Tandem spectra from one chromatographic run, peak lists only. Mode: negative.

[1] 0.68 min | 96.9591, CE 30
{78.9579:13,79.9563:5,96.9591:100}

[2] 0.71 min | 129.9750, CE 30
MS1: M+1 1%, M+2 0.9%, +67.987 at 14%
{61.9871:100}

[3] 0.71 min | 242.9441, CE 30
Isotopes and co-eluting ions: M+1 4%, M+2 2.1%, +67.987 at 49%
{118.9657:18,133.1514:2,135.9270:2,146.9606:100,165.1555:3,174.9559:81}

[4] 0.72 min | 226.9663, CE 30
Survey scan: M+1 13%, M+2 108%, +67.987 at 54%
{70.9977:3,86.9927:10,102.9877:6,106.8513:3,114.9879:43,130.9829:100,131.9848:4,158.9780:60,165.1504:5}

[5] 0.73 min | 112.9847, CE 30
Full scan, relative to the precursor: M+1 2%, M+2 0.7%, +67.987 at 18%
{51.3535:10,68.9946:100,70.9312:12,81.7920:12,84.9894:63,92.6279:15}

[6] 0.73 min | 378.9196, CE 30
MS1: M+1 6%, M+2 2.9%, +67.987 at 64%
{118.9654:2,130.9835:3,146.9608:54,158.9780:10,165.1558:3,174.9559:100,242.9437:13}

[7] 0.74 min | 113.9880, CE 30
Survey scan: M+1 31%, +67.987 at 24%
{59.0125:18,68.9946:32,71.0490:100,105.1354:21}

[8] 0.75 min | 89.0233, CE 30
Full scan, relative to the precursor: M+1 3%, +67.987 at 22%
{59.6244:4,69.9913:4,89.0233:100}

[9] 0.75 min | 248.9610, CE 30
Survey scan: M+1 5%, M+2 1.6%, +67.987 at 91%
{112.9847:100}

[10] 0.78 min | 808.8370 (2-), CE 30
{112.9847:100,180.9728:25,248.9613:54,316.9489:26,384.9378:18,452.9252:18,520.9120:7}

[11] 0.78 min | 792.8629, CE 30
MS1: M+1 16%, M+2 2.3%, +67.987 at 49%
{112.9847:100,143.8746:3,165.1244:4,165.2090:4,235.2782:4,248.9615:8,410.0261:3,547.3602:4}

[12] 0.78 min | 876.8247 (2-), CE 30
{130.4435:4,135.1538:4,141.4099:4,165.1049:6,165.1572:8,165.2025:6,167.6116:5,180.9719:39,212.7232:5,248.9609:100,268.3856:6,316.9479:63,324.8739:7,384.9381:13,452.9241:31,478.2802:8,520.9150:7,660.6249:10,787.4391:9,890.1194:8}

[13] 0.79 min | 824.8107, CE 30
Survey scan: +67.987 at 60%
{92.9268:64,94.9237:34,102.9559:99,112.9848:100,162.0141:30,165.1548:54,501.5029:36,660.6153:45}

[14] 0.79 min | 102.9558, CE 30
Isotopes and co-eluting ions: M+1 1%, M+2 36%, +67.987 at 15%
{72.0079:14,74.0236:36,74.9608:100,89.9476:8,102.9562:12}

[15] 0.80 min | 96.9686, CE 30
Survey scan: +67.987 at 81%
{78.9579:100,96.9687:12}

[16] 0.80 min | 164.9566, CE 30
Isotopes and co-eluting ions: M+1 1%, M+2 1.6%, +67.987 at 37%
{78.9578:31,96.9593:29,96.9686:100,136.9314:7}

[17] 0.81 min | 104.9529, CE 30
{61.0550:18,72.0080:83,74.0235:100}

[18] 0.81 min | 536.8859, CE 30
{78.9574:12,81.9114:10,92.9270:73,94.9241:100,96.9687:12,124.0066:14,165.1402:11,165.1634:16,165.1846:12,209.0033:11,225.1874:13,276.9631:11,341.4178:14,531.2586:16}

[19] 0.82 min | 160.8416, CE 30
{69.0943:1,129.0476:1,160.8417:100}

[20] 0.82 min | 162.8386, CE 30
{162.8387:100}

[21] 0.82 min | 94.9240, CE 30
{69.7703:1,69.9609:1,72.3420:1,75.0301:1,94.9241:100}

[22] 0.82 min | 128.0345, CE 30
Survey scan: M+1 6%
{61.9125:2,70.1008:2,82.0288:3,97.0497:2,128.0345:100}

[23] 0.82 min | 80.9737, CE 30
{67.0165:100,75.6940:97}

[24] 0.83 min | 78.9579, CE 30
{78.9177:1,78.9579:100}

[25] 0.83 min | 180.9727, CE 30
{79.9562:4,124.0066:100,143.8649:3}

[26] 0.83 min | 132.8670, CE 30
{71.0127:15,78.9580:17,88.0394:100,89.0427:4,96.9686:57,114.0193:4,115.0028:22,132.8675:6}

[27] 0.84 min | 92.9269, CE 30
{50.9273:1,51.2086:1,92.9270:100}

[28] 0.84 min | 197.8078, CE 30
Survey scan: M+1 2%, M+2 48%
{160.8417:38,162.8387:100,197.8080:40}

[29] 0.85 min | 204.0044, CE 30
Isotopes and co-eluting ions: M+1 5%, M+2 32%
{102.0551:48,128.0345:54,146.0453:100,146.8661:3,166.8329:28,168.0274:21}

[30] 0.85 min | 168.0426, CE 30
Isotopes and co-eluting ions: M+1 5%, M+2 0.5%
{78.9579:100,100.0395:2,168.0430:3}

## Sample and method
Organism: Homo sapiens
Mass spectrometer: Thermo Q Exactive Orbitrap
Method: negative mode, reversed phase
Material: cultured cells
Time: 24 h
Strain: 5637 bladder cancer cell line
This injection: sample source: 5637 cells; treatment: Hypoxia plus glucose restriction
Dataset: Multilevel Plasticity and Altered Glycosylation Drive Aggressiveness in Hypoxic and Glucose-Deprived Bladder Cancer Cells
